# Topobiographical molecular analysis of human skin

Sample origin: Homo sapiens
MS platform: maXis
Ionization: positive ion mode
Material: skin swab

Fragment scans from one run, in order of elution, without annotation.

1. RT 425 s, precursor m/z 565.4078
133.086 10
135.113 5
458.790 8
556.897 43
557.395 22
557.897 9
559.367 12
559.875 7
563.362 6
565.411 100

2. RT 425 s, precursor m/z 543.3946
131.068 9
133.082 14
177.105 12
534.885 40
535.389 27
535.888 17
537.360 11
537.864 18
541.291 8
543.396 100

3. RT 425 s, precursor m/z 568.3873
133.085 16
365.144 18
556.898 27
557.404 31
557.890 17
559.877 17
565.409 89
565.911 100
566.412 21
568.389 77

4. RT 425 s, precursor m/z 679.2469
151.114 5
239.051 4
309.282 4
337.102 44
338.104 11
339.103 6
365.133 100
366.136 19
367.145 5
677.314 4

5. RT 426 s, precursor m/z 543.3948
133.082 6
227.131 5
337.107 6
512.862 5
533.370 5
534.883 31
535.383 17
537.362 10
537.860 10
543.395 100

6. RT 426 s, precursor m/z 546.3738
133.085 14
337.106 14
534.883 19
535.383 42
537.357 35
537.861 27
543.398 100
543.899 52
544.404 33
546.378 65

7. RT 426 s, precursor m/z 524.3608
133.083 9
177.088 11
512.870 20
513.371 19
515.347 12
521.213 100
521.381 40
521.889 25
522.219 68
524.363 20

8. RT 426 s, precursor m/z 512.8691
105.033 9
123.042 3
177.090 100
178.093 4
285.278 3
349.773 3
377.194 13
499.232 25
511.287 5
512.871 15

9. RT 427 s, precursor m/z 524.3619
177.090 12
512.867 12
513.369 19
515.346 16
521.213 100
521.385 16
521.885 16
522.216 73
522.384 8
524.361 22

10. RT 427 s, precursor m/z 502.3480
133.085 28
177.089 100
178.094 30
490.858 68
491.359 55
493.333 62
499.371 80
499.869 51
500.373 43
502.349 77

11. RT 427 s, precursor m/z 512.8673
105.032 24
111.044 6
123.042 9
133.085 8
177.090 100
178.089 5
377.193 20
414.763 5
499.232 26
512.869 7

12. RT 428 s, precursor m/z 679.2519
175.140 6
245.064 5
337.103 44
338.105 22
365.134 100
366.138 55
367.136 6
437.336 7
677.385 9
677.429 11

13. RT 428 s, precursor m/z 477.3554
133.085 13
285.276 9
373.214 14
468.844 100
469.344 65
469.843 25
470.347 10
471.324 42
471.824 27
477.359 92

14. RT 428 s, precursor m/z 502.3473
105.031 18
177.091 100
178.096 21
377.193 17
490.859 26
491.360 14
491.859 12
499.375 16
499.865 21
502.353 19

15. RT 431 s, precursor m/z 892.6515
195.051 5
243.073 5
273.182 5
493.332 5
621.742 5
875.622 7
876.627 7
889.564 7
889.622 6
892.656 100

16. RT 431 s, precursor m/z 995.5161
105.032 28
177.090 100
201.110 53
273.168 35
377.193 48
401.213 22
473.276 32
577.295 35
601.320 32
977.510 21

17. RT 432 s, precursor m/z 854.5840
105.031 21
115.076 32
177.090 45
255.157 16
293.200 16
515.287 18
577.326 17
850.634 16
851.663 16
854.585 100

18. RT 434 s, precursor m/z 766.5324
153.048 6
175.150 6
211.147 6
258.058 6
469.201 6
752.613 8
762.587 11
763.501 6
763.588 15
766.538 100

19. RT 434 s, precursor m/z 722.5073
105.031 3
110.060 2
177.091 4
183.098 6
355.225 3
718.555 7
719.293 3
719.556 6
720.471 4
722.510 100

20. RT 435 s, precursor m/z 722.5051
105.032 11
124.044 8
137.094 7
177.090 9
237.158 7
355.210 7
718.558 8
719.549 18
720.442 8
722.511 100

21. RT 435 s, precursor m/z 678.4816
309.226 4
337.102 36
338.103 5
365.134 54
366.137 21
367.136 4
643.434 3
657.511 3
675.529 5
678.485 100

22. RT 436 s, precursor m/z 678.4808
123.081 5
313.274 5
337.103 52
338.105 6
365.135 96
366.137 17
645.427 4
674.541 8
675.523 5
678.482 100

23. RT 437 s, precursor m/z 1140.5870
177.086 49
201.113 48
255.153 35
273.164 19
317.160 18
401.215 19
624.303 22
945.454 25
1124.592 17
1140.591 100

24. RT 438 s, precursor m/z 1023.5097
201.113 12
333.171 10
623.298 10
721.301 12
1001.525 13
1018.510 10
1019.516 37
1020.538 20
1021.505 11
1023.513 100

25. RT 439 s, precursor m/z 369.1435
105.032 12
123.043 6
177.090 9
179.001 5
257.069 7
275.081 5
345.113 5
361.092 6
367.139 8
369.145 100

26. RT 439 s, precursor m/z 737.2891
123.076 3
177.092 4
185.091 3
365.134 4
377.202 4
717.284 3
722.939 3
734.450 3
735.476 3
737.291 100

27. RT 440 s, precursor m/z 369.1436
105.033 18
123.045 6
177.090 12
185.010 6
339.207 5
361.094 13
366.135 5
367.141 12
367.220 6
369.145 100

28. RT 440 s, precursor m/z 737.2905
177.093 7
201.111 4
202.108 4
262.043 4
277.060 4
317.284 5
384.309 4
717.497 4
735.479 5
737.292 100

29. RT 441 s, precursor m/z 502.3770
105.030 8
123.045 3
177.089 33
178.092 12
339.166 2
377.196 8
378.197 3
482.417 3
485.319 2
502.378 100

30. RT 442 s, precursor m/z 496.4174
105.034 29
133.086 12
177.089 45
283.173 21
285.276 15
329.304 7
377.194 9
479.392 100
480.395 32
496.416 18

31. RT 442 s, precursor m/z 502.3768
105.033 32
177.090 100
178.094 22
179.092 8
369.213 8
377.193 24
378.238 8
379.195 10
453.329 8
502.378 75

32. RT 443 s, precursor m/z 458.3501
132.089 11
149.020 15
162.006 13
165.082 13
178.091 13
235.212 12
262.101 12
442.338 13
443.416 13
458.352 100

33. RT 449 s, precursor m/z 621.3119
105.032 16
111.038 10
177.089 14
223.090 11
233.077 23
411.370 11
417.192 11
618.294 48
619.299 21
621.312 100

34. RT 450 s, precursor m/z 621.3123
105.032 10
177.089 29
500.250 9
500.747 9
548.798 11
617.282 7
617.789 12
618.295 23
619.296 14
621.317 100

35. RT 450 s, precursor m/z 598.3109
111.042 14
129.051 15
177.089 100
178.094 16
201.111 50
202.113 19
273.168 19
328.185 30
377.194 34
401.215 28

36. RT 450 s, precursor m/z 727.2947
106.033 6
186.088 6
188.160 6
337.104 100
338.107 25
677.972 6
723.322 17
724.338 7
725.351 8
725.480 8

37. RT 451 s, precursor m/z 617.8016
177.090 89
178.094 22
201.111 45
273.170 22
377.193 100
399.177 31
417.189 22
481.160 46
599.336 53
600.335 25

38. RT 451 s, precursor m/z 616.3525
101.059 16
105.032 38
111.043 20
177.088 100
273.167 19
275.077 16
377.197 90
378.201 26
600.331 18
601.328 15

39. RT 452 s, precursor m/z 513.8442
105.031 11
177.090 100
178.091 6
309.277 20
377.193 27
499.230 22
502.857 7
505.338 7
511.365 7
513.845 16

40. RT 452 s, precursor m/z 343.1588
105.032 35
106.037 4
107.038 5
163.074 100
164.076 4
209.150 5
223.153 4
260.915 4
306.279 4
327.077 11

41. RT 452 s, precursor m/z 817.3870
105.033 10
129.052 7
177.088 9
201.111 10
273.164 7
473.264 5
545.239 5
695.353 5
814.451 6
817.397 100

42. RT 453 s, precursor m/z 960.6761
111.047 4
177.087 6
177.108 4
294.178 5
309.276 55
310.279 18
692.340 4
943.648 5
944.671 9
960.679 100

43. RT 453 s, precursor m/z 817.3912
177.088 7
201.110 4
377.198 4
423.201 3
495.246 4
545.235 5
599.273 9
745.327 3
815.397 4
817.399 100

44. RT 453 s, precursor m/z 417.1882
143.068 4
149.023 6
177.085 6
201.109 9
215.138 4
357.330 5
401.216 30
415.362 6
415.421 5
417.188 100

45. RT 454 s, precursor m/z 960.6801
212.079 7
291.266 8
309.276 55
310.282 8
384.660 7
402.072 7
930.040 8
946.568 11
957.610 8
960.680 100

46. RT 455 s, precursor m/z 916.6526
177.090 32
201.112 14
309.276 71
321.928 14
453.956 14
577.297 15
677.976 21
789.980 27
913.472 27
916.654 100

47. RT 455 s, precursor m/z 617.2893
105.033 5
111.044 3
177.090 14
201.111 4
377.194 17
599.329 5
601.326 6
602.323 3
615.421 6
617.292 100

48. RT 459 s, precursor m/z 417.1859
111.041 3
177.090 4
339.288 3
396.420 8
397.429 4
401.216 25
402.220 5
414.428 4
415.286 2
417.187 100

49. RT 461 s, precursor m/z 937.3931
105.137 78
120.116 78
181.211 78
286.359 81
480.490 96
486.012 78
510.665 93
597.760 85
714.162 100
836.040 78

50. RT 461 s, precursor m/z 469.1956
105.098 91
123.119 30
177.202 100
178.205 27
257.231 36
259.244 44
275.251 34
449.662 98
450.670 55
466.702 32

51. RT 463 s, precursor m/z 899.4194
105.099 11
177.202 100
178.206 13
377.432 46
378.438 9
577.665 27
578.669 9
705.794 5
777.896 7
778.896 4

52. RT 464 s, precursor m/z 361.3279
105.098 31
106.103 7
107.104 2
123.126 2
135.130 2
149.151 2
151.190 3
163.178 100
164.181 14
165.184 2

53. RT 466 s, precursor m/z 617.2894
105.098 36
111.114 42
177.203 52
201.238 100
227.271 34
377.431 55
599.699 36
601.700 99
602.701 32
615.762 44

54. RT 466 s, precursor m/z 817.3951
105.099 37
111.115 32
177.200 100
201.237 28
273.344 27
365.363 19
539.666 19
545.582 22
578.660 19
695.805 34

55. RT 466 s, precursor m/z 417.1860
101.118 12
105.097 13
111.115 16
125.137 23
143.160 13
177.201 11
396.671 12
401.470 100
402.473 23
414.693 37

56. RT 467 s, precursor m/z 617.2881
101.123 52
105.099 54
177.202 100
265.249 37
377.432 90
379.434 45
501.074 48
599.703 45
601.703 79
603.713 37

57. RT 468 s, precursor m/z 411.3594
105.100 40
177.202 100
179.198 11
195.224 13
201.238 11
233.184 12
251.205 11
273.199 19
273.342 20
396.672 13

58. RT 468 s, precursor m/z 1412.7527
177.202 30
183.220 24
201.238 100
255.320 44
273.339 24
377.433 67
401.469 61
402.476 22
601.705 20
801.943 17

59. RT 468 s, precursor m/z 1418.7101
178.202 50
193.224 59
201.240 65
368.412 61
401.469 100
655.776 52
897.024 59
1414.619 76
1415.679 63
1416.664 65

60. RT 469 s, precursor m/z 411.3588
91.110 9
105.099 21
177.202 100
201.236 15
251.203 18
252.215 13
273.202 10
273.342 10
377.434 11
396.672 17

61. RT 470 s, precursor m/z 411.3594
105.099 11
177.201 100
178.213 15
234.185 7
252.210 7
253.216 7
273.205 14
273.342 14
378.440 8
396.669 14

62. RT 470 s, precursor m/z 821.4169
105.098 30
177.201 19
399.433 12
483.530 12
599.663 34
617.687 28
618.688 14
803.963 13
817.915 57
818.918 100

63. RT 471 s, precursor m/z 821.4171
105.099 14
111.112 25
177.202 38
178.209 18
545.581 14
599.658 48
617.683 33
618.689 17
817.917 71
818.919 100

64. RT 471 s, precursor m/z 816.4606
105.098 37
111.112 37
177.202 92
201.239 37
273.344 27
365.365 27
545.583 34
577.660 100
578.668 46
799.944 27

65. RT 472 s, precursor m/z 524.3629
105.098 8
153.187 4
177.207 7
245.293 4
414.966 5
479.689 6
489.685 5
521.542 100
521.701 6
522.546 71

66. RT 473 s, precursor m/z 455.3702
144.170 32
175.125 100
177.198 35
205.243 32
273.206 33
333.414 40
348.398 28
404.668 28
413.447 56
437.527 31

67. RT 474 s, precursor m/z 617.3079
105.097 100
111.111 30
177.203 53
201.242 44
377.435 88
378.445 37
399.412 27
599.710 31
601.697 52
615.798 39

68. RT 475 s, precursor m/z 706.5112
177.202 9
273.343 10
365.366 100
366.369 30
367.375 11
447.530 8
601.703 10
691.813 8
703.007 13
703.904 11

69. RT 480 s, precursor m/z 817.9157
111.043 29
177.089 79
201.110 70
365.134 31
377.197 52
401.216 53
473.273 34
815.449 74
815.948 60
817.923 100

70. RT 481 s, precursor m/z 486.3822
111.114 3
195.118 3
215.131 3
225.179 3
257.241 3
287.286 3
449.355 3
454.361 3
455.780 3
486.383 100

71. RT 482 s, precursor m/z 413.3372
105.033 49
111.042 12
177.089 100
178.093 31
201.112 27
273.170 15
275.270 14
276.276 13
377.191 16
411.360 29

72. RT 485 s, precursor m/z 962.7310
107.966 7
146.116 7
173.151 10
289.234 7
407.276 10
522.213 8
527.784 8
532.384 8
941.667 7
962.735 100

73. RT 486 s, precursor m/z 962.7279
115.113 9
123.076 8
175.136 8
231.195 14
232.209 8
437.333 9
465.363 10
521.209 10
522.215 22
962.737 100

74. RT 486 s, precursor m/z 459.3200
145.085 8
149.023 11
153.093 14
175.016 14
177.091 13
261.217 8
319.128 13
321.202 8
397.219 8
459.322 100

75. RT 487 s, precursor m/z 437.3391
105.067 6
109.105 6
173.131 7
195.119 5
214.168 4
239.140 4
295.205 4
421.355 5
435.162 5
437.339 100

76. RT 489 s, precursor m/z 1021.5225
201.109 10
799.390 33
800.393 19
801.409 10
817.395 12
818.399 13
1017.504 22
1018.501 32
1019.502 11
1021.523 100

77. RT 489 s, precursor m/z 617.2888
101.062 2
105.032 3
121.062 2
139.107 3
177.088 2
377.194 6
425.322 2
601.317 6
613.432 3
617.291 100

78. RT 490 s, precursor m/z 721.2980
105.031 75
111.041 16
137.092 17
177.090 100
227.126 20
283.256 33
378.198 20
379.200 18
506.247 17
718.385 14

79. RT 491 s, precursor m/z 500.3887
105.032 31
106.034 6
123.043 7
133.101 6
177.089 100
178.094 20
209.116 10
377.188 19
465.354 33
466.356 17

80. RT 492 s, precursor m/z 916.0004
105.031 28
111.042 26
129.055 17
177.090 100
201.110 20
377.194 47
378.200 25
577.293 42
677.972 21
789.986 20

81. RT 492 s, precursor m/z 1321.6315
177.090 6
377.193 6
378.197 4
745.341 2
945.445 2
1316.682 3
1317.682 9
1318.681 8
1319.694 3
1321.637 100

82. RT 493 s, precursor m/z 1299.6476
105.031 12
177.090 100
377.194 86
378.198 26
401.213 15
577.300 41
578.301 14
777.405 23
977.506 24
1299.649 14

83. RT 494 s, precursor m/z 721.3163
105.033 3
123.043 2
177.090 9
178.093 2
377.190 2
378.199 3
642.509 3
717.361 2
718.373 2
721.318 100

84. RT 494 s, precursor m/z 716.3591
105.032 25
177.090 100
178.093 10
377.194 40
378.197 12
505.244 9
577.298 21
578.301 9
713.377 8
716.365 29

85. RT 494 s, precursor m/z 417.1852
111.042 3
111.068 2
129.056 4
149.022 4
401.215 27
402.218 6
403.220 4
414.188 2
415.358 4
417.186 100

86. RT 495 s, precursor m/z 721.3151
105.032 13
106.034 3
177.091 11
178.093 5
377.195 4
578.303 3
599.284 3
642.521 3
718.369 3
721.319 100

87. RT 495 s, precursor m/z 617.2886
101.058 4
105.031 5
177.090 9
377.196 7
378.201 4
601.319 6
602.333 6
614.445 3
615.442 5
617.291 100

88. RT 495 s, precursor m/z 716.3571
105.032 27
177.090 100
178.093 8
377.194 58
378.195 15
577.296 17
578.304 7
699.339 7
714.367 7
716.364 38

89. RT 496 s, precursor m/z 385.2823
123.076 8
127.073 9
142.078 8
163.065 8
231.134 10
245.125 21
287.151 9
317.309 9
383.274 9
385.282 100

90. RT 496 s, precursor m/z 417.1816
111.044 5
177.091 4
255.153 3
397.437 3
401.215 30
401.283 3
401.336 3
402.222 5
403.214 3
417.186 100

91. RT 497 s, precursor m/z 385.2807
127.074 25
243.923 8
245.122 18
321.288 8
344.773 10
352.222 9
367.279 9
383.168 8
383.271 19
385.282 100

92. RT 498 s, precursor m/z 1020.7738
105.030 9
177.087 10
201.113 9
423.199 11
695.354 10
799.387 13
817.404 10
1017.507 80
1018.508 71
1020.772 100

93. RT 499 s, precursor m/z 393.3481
105.032 17
139.145 13
177.090 100
195.121 13
251.044 83
252.047 12
273.165 12
377.321 14
378.332 13
393.347 16

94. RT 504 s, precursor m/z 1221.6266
177.087 12
201.109 12
378.193 10
999.493 28
1000.486 18
1081.462 10
1217.599 23
1218.615 23
1219.621 10
1221.630 100

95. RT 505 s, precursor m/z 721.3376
105.033 38
177.089 100
178.093 31
179.091 26
377.194 45
378.203 35
379.207 31
399.181 34
718.368 26
718.515 29

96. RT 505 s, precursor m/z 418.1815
101.058 14
111.041 11
149.022 20
177.098 15
201.111 9
329.148 9
351.771 8
401.218 100
402.218 21
416.365 18

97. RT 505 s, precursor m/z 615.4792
105.033 31
177.090 100
201.113 33
273.168 41
359.240 31
377.194 46
378.198 34
401.212 40
596.525 48
597.465 25

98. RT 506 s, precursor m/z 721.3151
105.032 8
106.035 3
111.042 4
177.089 11
178.092 4
283.261 3
377.190 5
378.199 6
718.383 5
721.318 100

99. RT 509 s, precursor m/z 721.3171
105.032 8
106.036 2
123.041 4
177.091 8
178.092 3
283.256 3
377.190 4
378.190 3
718.371 4
721.318 100

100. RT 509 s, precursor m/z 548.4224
115.111 21
239.238 24
277.215 20
295.220 55
298.736 20
539.912 100
540.411 89
540.922 24
542.388 24
548.422 94

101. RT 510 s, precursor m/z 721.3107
105.034 5
106.035 3
177.090 8
283.260 2
378.197 4
578.299 3
717.368 2
718.368 2
719.511 2
721.320 100

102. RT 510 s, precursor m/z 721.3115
105.032 7
123.043 2
177.090 9
178.093 6
283.261 3
377.189 2
378.190 2
379.208 3
717.362 2
721.318 100

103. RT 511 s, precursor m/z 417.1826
105.032 4
177.091 3
179.098 3
201.112 4
399.370 3
401.215 38
402.210 5
414.420 3
415.355 3
417.188 100

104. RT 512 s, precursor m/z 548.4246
173.153 33
177.091 30
272.195 34
295.231 60
539.912 100
540.411 65
540.913 30
542.381 49
545.396 40
548.421 89

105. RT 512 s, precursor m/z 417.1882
105.032 2
127.144 2
149.024 3
177.086 4
178.096 3
201.109 2
303.297 2
401.215 29
402.219 7
417.188 100

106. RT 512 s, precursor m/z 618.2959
105.034 11
111.043 8
129.054 9
177.089 15
201.111 11
377.192 21
601.317 9
602.316 12
615.461 7
618.298 100

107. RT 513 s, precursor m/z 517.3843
105.032 10
123.044 2
177.090 100
178.093 9
377.194 14
378.197 3
515.366 3
517.384 15

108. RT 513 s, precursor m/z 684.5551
119.086 11
245.223 10
246.129 10
401.211 15
588.021 12
650.481 10
667.543 17
668.549 17
681.566 16
684.557 100

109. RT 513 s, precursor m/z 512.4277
105.032 24
109.063 16
145.099 12
151.075 29
177.089 100
193.118 13
211.130 29
221.152 20
239.163 19
377.195 33

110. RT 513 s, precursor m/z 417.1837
177.089 2
178.096 3
180.185 3
183.106 2
201.113 4
396.257 3
396.329 4
401.216 31
402.217 6
417.187 100

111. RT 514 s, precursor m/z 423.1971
109.098 4
133.101 3
145.097 4
173.135 4
273.159 4
377.194 4
421.210 10
421.335 8
421.387 4
423.195 100

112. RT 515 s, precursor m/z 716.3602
105.033 31
111.041 9
123.041 11
177.090 100
377.196 65
378.199 13
505.241 9
577.299 13
713.367 19
716.364 29

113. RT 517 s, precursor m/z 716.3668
105.033 39
111.042 9
177.090 100
178.092 13
377.194 52
378.196 10
577.300 17
713.369 13
714.375 13
716.362 35

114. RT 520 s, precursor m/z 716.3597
105.033 19
123.045 7
177.090 100
178.092 13
377.195 65
378.197 12
577.299 15
713.371 12
714.374 7
716.364 32

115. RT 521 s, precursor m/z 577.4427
173.153 41
231.200 23
260.236 21
269.716 23
560.508 21
568.934 90
569.437 47
569.940 32
571.415 23
577.445 100

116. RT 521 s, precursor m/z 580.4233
241.200 19
293.213 17
568.936 29
569.937 24
571.406 25
571.912 18
577.446 60
577.946 67
578.449 40
580.427 100

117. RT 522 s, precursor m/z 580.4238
289.239 27
298.737 25
568.929 46
569.438 55
569.932 34
571.412 29
577.447 67
577.951 75
578.450 59
580.423 100

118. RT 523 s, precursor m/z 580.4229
117.091 15
173.152 24
568.930 59
569.428 30
569.932 22
571.413 26
577.448 71
577.949 98
578.447 26
580.424 100
